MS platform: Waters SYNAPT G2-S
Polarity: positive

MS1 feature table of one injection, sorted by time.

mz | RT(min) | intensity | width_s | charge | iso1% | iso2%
1056.206 | 0.15 | 1.7e3 | 3 | - | - | -
836.161 | 0.26 | 8.9e2 | 8 | - | - | -
550.581 | 0.34 | 1.1e3 | 4 | - | - | -
687.148 | 0.42 | 1.0e3 | 6 | 1 | 43 | -
1129.214 | 0.43 | 1.5e3 | 60 | - | - | -
355.038 | 0.43 | 1.0e3 | 19 | - | - | -
1130.211 | 0.59 | 1.5e3 | 10 | - | - | -
182.174 | 0.60 | 1.6e3 | 30 | - | - | -
910.175 | 0.63 | 9.2e2 | 20 | - | - | -
752.172 | 0.65 | 9.2e2 | 9 | 1 | 39 | -
762.150 | 0.69 | 9.7e2 | 28 | 1 | 33 | -
909.175 | 0.75 | 1.4e3 | 16 | - | - | -
1130.221 | 0.80 | 1.0e3 | 6 | - | - | -
983.190 | 1.02 | 1.5e3 | 10 | - | - | -
1057.200 | 1.02 | 1.5e3 | 8 | - | - | -
538.116 | 1.02 | 8.8e2 | 46 | - | - | -
761.155 | 1.16 | 1.4e3 | 5 | - | - | -
612.128 | 1.16 | 2.6e3 | 29 | - | - | -
687.140 | 1.20 | 1.7e3 | 45 | - | - | -
242.263 | 1.20 | 1.1e3 | 26 | - | - | -
537.117 | 1.21 | 1.1e3 | 18 | - | - | -
835.170 | 1.23 | 1.4e3 | 3 | - | - | -
536.117 | 1.32 | 1.8e3 | 12 | - | - | -
906.177 | 1.33 | 3.0e3 | 22 | - | - | -
613.127 | 1.39 | 1.0e3 | 34 | - | - | -
332.377 | 1.39 | 3.8e3 | 4 | - | - | -
909.182 | 1.42 | 1.1e3 | 3 | - | - | -
834.164 | 1.43 | 3.0e3 | 24 | 1 | 56 | -
306.279 | 1.43 | 1.2e3 | 3 | - | - | -
980.189 | 1.43 | 2.4e3 | 20 | 1 | 92 | -
284.306 | 1.44 | 7.9e3 | 3 | 1 | 18 | -
1057.195 | 1.44 | 1.0e3 | 2 | - | - | -
596.146 | 1.44 | 8.9e2 | 3 | 1 | 44 | -
348.295 | 1.44 | 1.4e3 | 3 | - | - | -
909.175 | 1.44 | 1.3e3 | 18 | - | - | -
202.162 | 1.47 | 1.2e3 | 3 | - | - | -
242.262 | 1.47 | 1.8e3 | 6 | 1 | 15 | -
1057.204 | 1.47 | 9.6e2 | 8 | - | - | -
214.234 | 1.49 | 5.1e3 | 4 | - | - | -
258.256 | 1.49 | 3.6e3 | 3 | 1 | 14 | -
